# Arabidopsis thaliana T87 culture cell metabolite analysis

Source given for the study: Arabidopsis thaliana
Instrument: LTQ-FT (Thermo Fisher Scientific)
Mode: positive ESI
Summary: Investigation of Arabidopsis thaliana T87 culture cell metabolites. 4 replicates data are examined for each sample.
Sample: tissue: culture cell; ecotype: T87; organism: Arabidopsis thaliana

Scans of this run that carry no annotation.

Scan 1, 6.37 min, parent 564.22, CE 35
S, above 33% of base peak: 254.96, 416.89 | W, below 8%: 170.97, 255.87, 324.81

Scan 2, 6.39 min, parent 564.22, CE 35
S, above 33% of base peak: 254.88, 416.78 | W, below 8%: 237.11, 324.97, 391.52

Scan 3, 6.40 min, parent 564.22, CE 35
S, above 33% of base peak: 254.92, 416.76 | W, below 8%: 162.92, 171.16, 237.22, 324.80, 544.55

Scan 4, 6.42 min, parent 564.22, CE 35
S, above 33% of base peak: 254.96, 416.98 | M, 8-33%: 416.35 | W, below 8%: 237.06, 324.80, 391.45

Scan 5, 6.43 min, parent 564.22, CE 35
S, above 33% of base peak: 254.92, 416.81 | W, below 8%: 236.96, 255.83, 324.89, 391.01, 391.75, 417.93, 472.42

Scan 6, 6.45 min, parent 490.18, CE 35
S, above 33% of base peak: 148.04

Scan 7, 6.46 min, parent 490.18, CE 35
S, above 33% of base peak: 148.02 | W, below 8%: 399.11, 400.09

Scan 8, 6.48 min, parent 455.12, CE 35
S, above 33% of base peak: 363.75 | M, 8-33%: 274.78, 288.93, 293.13, 364.57, 371.11 | W, below 8%: 247.15, 272.95, 276.10, 290.07, 294.15, 301.97, 324.12, 335.31, 370.04, 378.40, 392.17, 397.21, 407.42, 418.12, 435.24, 436.30

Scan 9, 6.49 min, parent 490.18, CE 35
S, above 33% of base peak: 148.00 | W, below 8%: 318.18, 399.38, 471.19

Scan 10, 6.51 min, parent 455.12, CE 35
S, above 33% of base peak: 363.99, 364.93 | M, 8-33%: 276.11, 277.00, 283.15, 289.10, 293.03, 325.13, 362.36, 363.07, 386.03, 391.04, 418.18, 435.48, 436.13 | W, below 8%: 297.21, 319.09, 335.32, 339.03, 379.11, 401.36, 410.63

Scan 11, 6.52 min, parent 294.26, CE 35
S, above 33% of base peak: 249.02 | M, 8-33%: 250.00 | W, below 8%: 172.86

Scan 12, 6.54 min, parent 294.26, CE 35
S, above 33% of base peak: 249.01 | M, 8-33%: 250.10 | W, below 8%: 173.00

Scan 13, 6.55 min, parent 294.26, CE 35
S, above 33% of base peak: 249.06 | M, 8-33%: 250.08 | W, below 8%: 173.17

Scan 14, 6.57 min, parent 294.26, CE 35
S, above 33% of base peak: 249.00 | M, 8-33%: 250.01 | W, below 8%: 173.06

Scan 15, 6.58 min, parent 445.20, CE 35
S, above 33% of base peak: 191.05 | W, below 8%: 173.09, 174.21, 274.21, 318.20

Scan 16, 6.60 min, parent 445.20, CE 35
S, above 33% of base peak: 191.11 | W, below 8%: 173.06, 174.19, 274.09, 318.19

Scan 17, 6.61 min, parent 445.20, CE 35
S, above 33% of base peak: 191.06 | W, below 8%: 173.14, 174.12, 318.25

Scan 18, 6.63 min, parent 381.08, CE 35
S, above 33% of base peak: 201.00, 218.93 | W, below 8%: 191.41, 220.19

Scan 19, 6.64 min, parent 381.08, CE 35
S, above 33% of base peak: 201.01, 219.13 | M, 8-33%: 364.04 | W, below 8%: 280.85, 344.12

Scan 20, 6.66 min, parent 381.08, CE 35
S, above 33% of base peak: 200.99, 219.05 | W, below 8%: 217.91, 220.10, 363.19

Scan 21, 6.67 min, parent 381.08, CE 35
S, above 33% of base peak: 200.98, 219.08 | M, 8-33%: 202.09, 251.26 | W, below 8%: 219.96

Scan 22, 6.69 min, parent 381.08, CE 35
S, above 33% of base peak: 201.12, 219.05 | M, 8-33%: 183.29, 201.80, 364.50

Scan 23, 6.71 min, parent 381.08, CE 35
S, above 33% of base peak: 201.00, 219.09 | M, 8-33%: 202.13 | W, below 8%: 204.10, 219.97

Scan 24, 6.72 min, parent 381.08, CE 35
S, above 33% of base peak: 201.02, 219.01 | W, below 8%: 131.27, 201.84, 219.96, 270.88

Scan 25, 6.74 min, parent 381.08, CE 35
S, above 33% of base peak: 201.05, 219.09 | M, 8-33%: 208.76, 220.15 | W, below 8%: 249.03

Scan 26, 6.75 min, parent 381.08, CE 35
S, above 33% of base peak: 201.04, 219.05 | M, 8-33%: 202.12, 204.21, 219.94 | W, below 8%: 218.45

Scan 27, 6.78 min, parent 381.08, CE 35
S, above 33% of base peak: 201.04, 219.17 | W, below 8%: 204.17, 211.01, 220.29, 306.60

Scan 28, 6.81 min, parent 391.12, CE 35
S, above 33% of base peak: 196.05 | W, below 8%: 197.07

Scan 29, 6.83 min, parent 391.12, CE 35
S, above 33% of base peak: 196.09 | M, 8-33%: 197.07

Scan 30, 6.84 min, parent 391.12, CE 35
S, above 33% of base peak: 196.10 | W, below 8%: 197.11

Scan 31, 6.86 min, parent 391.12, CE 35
S, above 33% of base peak: 196.08 | W, below 8%: 197.06

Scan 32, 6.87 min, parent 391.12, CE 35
S, above 33% of base peak: 196.08 | W, below 8%: 197.10

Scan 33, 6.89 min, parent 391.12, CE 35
S, above 33% of base peak: 196.08 | W, below 8%: 197.09

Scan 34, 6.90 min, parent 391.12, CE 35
S, above 33% of base peak: 196.07 | W, below 8%: 197.13

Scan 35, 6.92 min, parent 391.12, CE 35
S, above 33% of base peak: 196.09 | W, below 8%: 197.10

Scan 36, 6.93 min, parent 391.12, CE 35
S, above 33% of base peak: 196.09 | W, below 8%: 197.18

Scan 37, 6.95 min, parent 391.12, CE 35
S, above 33% of base peak: 196.09 | W, below 8%: 197.09

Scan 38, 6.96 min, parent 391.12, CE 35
S, above 33% of base peak: 196.01 | W, below 8%: 196.99

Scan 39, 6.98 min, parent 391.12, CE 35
S, above 33% of base peak: 196.04 | W, below 8%: 197.01

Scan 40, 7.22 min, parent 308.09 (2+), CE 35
S, above 33% of base peak: 179.05 | M, 8-33%: 130.12, 162.01, 233.04, 290.12, 298.53, 355.02 | W, below 8%: 144.06, 162.95, 180.14, 234.02, 242.65, 269.54, 275.52, 291.12, 299.41, 356.08, 357.08, 409.11, 484.07, 485.09, 538.08

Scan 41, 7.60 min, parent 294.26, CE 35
S, above 33% of base peak: 249.03 | M, 8-33%: 250.09 | W, below 8%: 173.07

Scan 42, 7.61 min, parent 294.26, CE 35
S, above 33% of base peak: 249.00 | M, 8-33%: 250.01 | W, below 8%: 173.03

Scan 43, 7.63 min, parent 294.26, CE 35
S, above 33% of base peak: 249.09 | M, 8-33%: 250.14 | W, below 8%: 173.02

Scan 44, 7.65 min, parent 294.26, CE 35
S, above 33% of base peak: 249.04 | M, 8-33%: 250.17 | W, below 8%: 173.09

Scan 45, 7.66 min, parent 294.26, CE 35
S, above 33% of base peak: 249.06 | M, 8-33%: 250.13 | W, below 8%: 173.06

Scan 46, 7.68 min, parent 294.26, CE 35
S, above 33% of base peak: 249.06 | M, 8-33%: 250.09 | W, below 8%: 173.15

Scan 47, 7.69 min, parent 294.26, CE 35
S, above 33% of base peak: 249.00 | M, 8-33%: 250.09 | W, below 8%: 172.99

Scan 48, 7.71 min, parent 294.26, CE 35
S, above 33% of base peak: 249.02 | M, 8-33%: 250.06 | W, below 8%: 173.00

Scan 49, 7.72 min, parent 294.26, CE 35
S, above 33% of base peak: 249.05 | M, 8-33%: 250.11 | W, below 8%: 173.09

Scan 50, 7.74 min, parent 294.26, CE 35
S, above 33% of base peak: 249.02 | M, 8-33%: 250.03 | W, below 8%: 173.03

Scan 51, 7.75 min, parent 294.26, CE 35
S, above 33% of base peak: 248.99 | M, 8-33%: 250.08 | W, below 8%: 173.00

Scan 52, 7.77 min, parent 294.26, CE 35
S, above 33% of base peak: 249.06 | M, 8-33%: 250.16 | W, below 8%: 173.08

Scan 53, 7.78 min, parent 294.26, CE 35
S, above 33% of base peak: 249.04 | M, 8-33%: 250.18 | W, below 8%: 173.05

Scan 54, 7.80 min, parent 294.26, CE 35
S, above 33% of base peak: 249.04 | M, 8-33%: 250.12 | W, below 8%: 173.06

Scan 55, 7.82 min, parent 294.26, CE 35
S, above 33% of base peak: 249.00 | M, 8-33%: 250.02 | W, below 8%: 173.00

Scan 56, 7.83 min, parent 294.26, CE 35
S, above 33% of base peak: 249.08 | M, 8-33%: 250.14 | W, below 8%: 173.03

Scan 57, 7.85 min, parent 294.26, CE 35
S, above 33% of base peak: 249.08 | M, 8-33%: 250.06 | W, below 8%: 172.99

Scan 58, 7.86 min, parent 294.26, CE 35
S, above 33% of base peak: 248.99 | M, 8-33%: 250.08 | W, below 8%: 173.00

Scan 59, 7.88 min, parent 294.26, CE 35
S, above 33% of base peak: 249.05 | M, 8-33%: 250.16 | W, below 8%: 173.08

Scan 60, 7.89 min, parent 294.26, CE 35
S, above 33% of base peak: 249.09 | M, 8-33%: 250.17 | W, below 8%: 173.13

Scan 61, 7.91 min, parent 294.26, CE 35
S, above 33% of base peak: 249.02 | M, 8-33%: 250.07 | W, below 8%: 173.06

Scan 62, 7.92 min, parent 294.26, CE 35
S, above 33% of base peak: 249.04 | W, below 8%: 173.05, 250.14

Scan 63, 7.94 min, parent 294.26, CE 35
S, above 33% of base peak: 249.02 | M, 8-33%: 250.02 | W, below 8%: 173.08
